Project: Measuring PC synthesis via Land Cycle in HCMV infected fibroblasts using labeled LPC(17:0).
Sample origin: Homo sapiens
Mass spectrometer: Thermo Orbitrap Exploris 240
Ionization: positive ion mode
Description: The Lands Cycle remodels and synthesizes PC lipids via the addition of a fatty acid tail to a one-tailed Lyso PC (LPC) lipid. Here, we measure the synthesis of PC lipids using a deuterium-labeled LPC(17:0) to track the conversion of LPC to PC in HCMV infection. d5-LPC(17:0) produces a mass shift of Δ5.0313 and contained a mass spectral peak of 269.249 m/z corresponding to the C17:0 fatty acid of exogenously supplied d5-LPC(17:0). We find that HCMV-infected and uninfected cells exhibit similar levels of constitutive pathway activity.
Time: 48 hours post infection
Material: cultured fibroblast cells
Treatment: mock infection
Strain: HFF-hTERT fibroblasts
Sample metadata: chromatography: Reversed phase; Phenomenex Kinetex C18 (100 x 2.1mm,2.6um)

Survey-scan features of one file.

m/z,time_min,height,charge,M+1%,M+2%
1167.7350,6.14,5.4e5,1,66,-
1189.7174,6.14,2.9e5,1,72,-
719.5697,6.14,2.2e5,1,37,-
579.4022,6.14,2.1e5,1,44,-
541.4464,6.14,1.5e5,-,-,-
632.4653,6.14,1.0e5,1,32,-
631.4160,6.14,8.6e4,-,-,-
824.5446,6.14,8.5e4,1,54,-
1211.7001,6.14,7.2e4,1,76,-
781.4986,6.14,6.8e4,1,55,-
453.2246,6.14,6.5e4,-,-,-
476.8866,6.14,6.1e4,-,-,-
901.6421,6.14,5.9e4,-,-,-
746.5680,6.14,5.8e4,-,-,-
707.5698,6.14,5.3e4,-,-,-
425.3626,6.15,3.4e5,1,27,-
769.4989,6.15,2.9e5,1,42,-
674.5050,6.15,2.1e5,1,40,-
1020.6440,6.15,8.8e4,-,-,-
508.4725,6.16,2.8e5,1,36,-
649.5277,6.16,1.5e5,1,38,-
548.4651,6.16,1.2e5,1,36,-
627.6035,6.16,1.1e5,1,39,-
689.4950,6.16,1.0e5,-,-,-
788.5443,6.16,8.4e4,-,-,-
311.2582,6.16,5.8e4,-,-,-
764.5438,6.17,2.1e5,1,46,-
747.5151,6.17,1.4e5,1,56,-
791.4816,6.17,1.1e5,1,55,-
998.6624,6.17,1.0e5,1,55,-
812.5435,6.17,9.5e4,-,-,-
838.5436,6.17,8.9e4,-,-,-
799.5668,6.17,7.0e4,-,-,-
285.0096,6.17,5.6e4,-,-,-
774.5646,6.18,5.7e5,1,47,-
371.1013,6.18,3.2e5,1,29,17
489.3130,6.18,2.4e5,-,-,-
355.0699,6.18,1.9e5,1,24,18
522.9342,6.18,8.4e4,-,-,-
843.4998,6.18,7.6e4,1,71,-
381.3342,6.18,6.4e4,-,-,-
598.9578,6.18,5.8e4,2,77,-
691.5385,6.18,5.5e4,-,-,-
887.6932,6.19,6.0e5,1,59,16
779.5960,6.19,1.8e5,1,44,-
1027.8337,6.19,1.7e5,1,71,-
514.4208,6.19,1.5e5,2,65,-
700.4915,6.19,9.9e4,1,46,-
661.5279,6.20,1.5e5,1,51,-
681.5232,6.20,1.0e5,1,57,-
698.4737,6.20,7.2e4,1,49,-
1010.6621,6.20,5.5e4,1,67,-
934.6402,6.21,1.7e5,1,66,-
576.9450,6.21,7.8e4,2,77,-
708.5624,6.21,5.7e4,-,-,-
1227.7570,6.22,3.8e5,1,71,30
1249.7392,6.22,3.4e5,1,82,32
1244.7839,6.22,1.1e5,1,81,-
543.4422,6.22,7.9e4,-,-,-
552.4571,6.22,7.2e4,-,-,-
1169.7510,6.23,3.6e5,1,78,32
1191.7333,6.23,2.4e5,1,76,36
679.5986,6.23,9.5e4,1,63,-
1085.8771,6.23,9.1e4,-,-,-
1213.7154,6.23,8.3e4,1,47,-
551.9551,6.23,6.0e4,-,-,-
671.6300,6.23,5.7e4,-,-,-
1186.7790,6.23,5.3e4,-,-,-
420.3191,6.24,4.0e5,1,14,-
506.4204,6.24,2.4e5,1,43,-
688.4916,6.24,2.2e5,-,-,-
850.2518,6.24,1.3e5,1,76,55
592.4913,6.24,6.6e4,-,-,-
711.5707,6.24,6.0e4,-,-,-
757.4989,6.24,5.7e4,-,-,-
599.4282,6.24,5.6e4,-,-,-
441.2976,6.25,4.3e5,1,29,-
838.5601,6.25,3.6e5,1,52,-
844.5188,6.26,1.4e5,-,-,-
425.4101,6.26,1.2e5,-,-,-
549.4875,6.26,9.3e4,1,51,-
831.4989,6.26,8.5e4,1,64,-
843.6670,6.27,4.9e5,1,54,20
554.9316,6.27,8.0e4,2,67,-
817.4970,6.27,7.1e4,1,64,-
1040.6723,6.28,2.2e5,1,56,22
790.5594,6.28,2.1e5,1,53,-
795.5150,6.28,1.8e5,1,50,-
1062.6553,6.28,1.2e5,1,54,-
546.4184,6.28,8.9e4,2,54,-
773.5302,6.28,7.1e4,1,44,-
741.5812,6.28,5.2e4,-,-,-
664.4914,6.29,4.9e5,1,41,12
1181.7511,6.29,2.8e5,1,64,25
507.3656,6.29,2.8e5,1,33,-
843.5156,6.29,2.4e5,-,-,-
503.4139,6.29,2.4e5,-,-,-
341.2686,6.29,2.2e5,-,-,-
721.5859,6.29,1.5e5,1,49,-
1203.7334,6.29,1.4e5,1,90,28
